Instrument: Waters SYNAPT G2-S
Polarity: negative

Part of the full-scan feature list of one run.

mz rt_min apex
332.046 1.88 2.3e3
303.018 1.90 2.6e3
450.107 1.90 1.5e3
292.086 1.90 1.3e3
367.067 1.90 1.1e3
169.014 1.90 1.1e3
225.077 1.90 1.0e3
227.104 1.92 4.2e3
270.008 1.92 3.8e3
407.065 1.92 3.4e3
267.097 1.92 3.3e3
287.023 1.92 2.2e3
608.174 1.92 1.9e3
216.088 1.92 1.8e3
587.072 1.92 1.1e3
210.078 1.92 1.1e3
347.135 1.92 1.1e3
321.065 1.92 9.6e2
433.136 1.92 9.4e2
545.062 1.92 9.3e2
308.117 1.93 3.8e3
284.125 1.93 3.1e3
275.023 1.93 3.0e3
302.136 1.93 2.1e3
202.108 1.93 1.5e3
280.085 1.93 1.4e3
639.122 1.93 1.3e3
421.045 1.93 1.0e3
281.081 1.93 1.0e3
363.129 1.93 7.4e2
423.061 1.93 6.8e2
162.056 1.95 4.2e3
206.046 1.95 3.2e3
339.067 1.95 1.3e3
135.045 1.97 3.8e3
609.146 1.97 3.5e3
284.026 1.97 2.5e3
249.007 1.97 2.5e3
234.078 1.97 2.1e3
309.011 1.97 1.5e3
382.057 1.97 1.4e3
189.375 1.97 9.5e2
198.077 1.97 7.8e2
304.049 1.99 4.0e3
395.029 1.99 3.3e3
333.119 1.99 1.8e3
389.145 1.99 1.4e3
403.197 2.00 3.8e3
175.097 2.00 3.8e3
335.134 2.00 3.1e3
189.076 2.00 3.1e3
193.035 2.00 3.1e3
419.193 2.00 2.6e3
197.045 2.00 2.5e3
429.104 2.00 2.4e3
128.035 2.00 1.7e3
124.007 2.00 1.3e3
333.008 2.00 1.2e3
276.091 2.00 1.1e3
187.061 2.00 1.0e3
136.040 2.00 9.9e2
348.114 2.00 9.2e2
256.028 2.00 5.5e2
305.161 2.00 4.9e2
164.036 2.00 4.4e2
649.145 2.00 4.1e2
101.024 2.00 4.1e2
215.997 2.02 4.2e3
200.986 2.02 3.9e3
191.019 2.02 3.7e3
343.103 2.02 3.5e3
203.002 2.02 2.9e3
355.105 2.02 2.8e3
234.973 2.02 2.5e3
121.029 2.02 2.4e3
301.056 2.02 2.1e3
162.022 2.02 2.1e3
307.104 2.02 2.0e3
209.030 2.02 1.8e3
337.150 2.02 1.4e3
150.056 2.02 1.2e3
215.092 2.02 1.2e3
493.098 2.02 9.4e2
301.129 2.02 7.9e2
392.137 2.02 7.4e2
715.228 2.02 7.4e2
357.119 2.02 7.2e2
385.077 2.02 7.0e2
213.077 2.02 6.7e2
611.160 2.02 6.2e2
173.081 2.02 5.4e2
419.156 2.02 4.7e2
525.034 2.05 4.0e3
457.183 2.05 3.3e3
252.087 2.05 2.8e3
178.984 2.05 2.6e3
217.107 2.05 2.5e3
445.078 2.05 1.9e3
269.045 2.05 1.5e3
321.083 2.05 1.3e3
